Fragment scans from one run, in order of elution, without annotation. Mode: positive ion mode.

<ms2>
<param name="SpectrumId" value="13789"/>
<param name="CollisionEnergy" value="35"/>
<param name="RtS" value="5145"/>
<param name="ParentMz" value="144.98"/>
<mass_to_charge>144.49</mass_to_charge>
<h>1000</h>
</ms2>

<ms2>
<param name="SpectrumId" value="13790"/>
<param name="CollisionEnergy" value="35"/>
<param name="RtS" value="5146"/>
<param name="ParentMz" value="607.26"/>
<mass_to_charge>606.89</mass_to_charge>
<h>1000</h>
</ms2>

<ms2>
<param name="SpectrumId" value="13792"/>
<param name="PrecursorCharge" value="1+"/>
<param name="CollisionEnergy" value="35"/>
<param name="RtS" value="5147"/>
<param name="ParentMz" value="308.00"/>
<mass_to_charge>265.71 280.77 288.10</mass_to_charge>
<h>1000 270 224</h>
</ms2>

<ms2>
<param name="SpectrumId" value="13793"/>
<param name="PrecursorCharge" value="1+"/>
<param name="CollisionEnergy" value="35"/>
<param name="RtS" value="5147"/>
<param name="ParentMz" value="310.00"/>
<mass_to_charge>212.90 268.32 282.72 287.14</mass_to_charge>
<h>465 611 510 1000</h>
</ms2>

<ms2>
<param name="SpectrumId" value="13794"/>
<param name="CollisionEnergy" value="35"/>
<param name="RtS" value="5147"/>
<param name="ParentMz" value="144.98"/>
<mass_to_charge>144.50</mass_to_charge>
<h>1000</h>
</ms2>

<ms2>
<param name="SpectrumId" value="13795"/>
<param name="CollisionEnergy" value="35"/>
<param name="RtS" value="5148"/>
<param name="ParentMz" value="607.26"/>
<mass_to_charge>606.86</mass_to_charge>
<h>1000</h>
</ms2>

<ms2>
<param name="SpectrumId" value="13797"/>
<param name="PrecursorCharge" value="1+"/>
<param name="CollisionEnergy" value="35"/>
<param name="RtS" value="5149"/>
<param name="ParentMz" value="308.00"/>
<mass_to_charge>219.11 266.76 280.77 289.89 290.68</mass_to_charge>
<h>480 656 233 1000 595</h>
</ms2>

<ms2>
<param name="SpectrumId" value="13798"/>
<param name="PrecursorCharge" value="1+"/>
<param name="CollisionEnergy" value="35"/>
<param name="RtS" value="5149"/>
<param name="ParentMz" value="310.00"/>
<mass_to_charge>268.74</mass_to_charge>
<h>1000</h>
</ms2>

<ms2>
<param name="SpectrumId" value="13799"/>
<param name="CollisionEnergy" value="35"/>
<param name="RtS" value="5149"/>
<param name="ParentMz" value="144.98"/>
<mass_to_charge>144.50</mass_to_charge>
<h>1000</h>
</ms2>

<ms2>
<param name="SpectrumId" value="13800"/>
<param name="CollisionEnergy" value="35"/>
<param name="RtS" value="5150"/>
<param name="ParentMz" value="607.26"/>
<mass_to_charge>606.91</mass_to_charge>
<h>1000</h>
</ms2>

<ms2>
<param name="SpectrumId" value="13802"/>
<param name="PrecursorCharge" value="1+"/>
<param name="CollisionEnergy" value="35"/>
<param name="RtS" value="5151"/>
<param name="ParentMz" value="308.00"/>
<mass_to_charge>279.72 290.79</mass_to_charge>
<h>1000 356</h>
</ms2>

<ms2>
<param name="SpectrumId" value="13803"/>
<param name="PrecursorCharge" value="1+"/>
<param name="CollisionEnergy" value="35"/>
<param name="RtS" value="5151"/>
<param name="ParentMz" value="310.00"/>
<mass_to_charge>265.99 282.27 289.70 291.76 293.03 297.71</mass_to_charge>
<h>306 586 1000 684 252 852</h>
</ms2>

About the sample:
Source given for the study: Solanum lycopersicum
Instrument: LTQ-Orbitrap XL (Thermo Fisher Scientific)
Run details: ecotype: Micro-Tom; tissue: fruit; cultivar: Micro-Tom; organism: Solanum lycopersicum; dev stage: stage 2 fruit
Title: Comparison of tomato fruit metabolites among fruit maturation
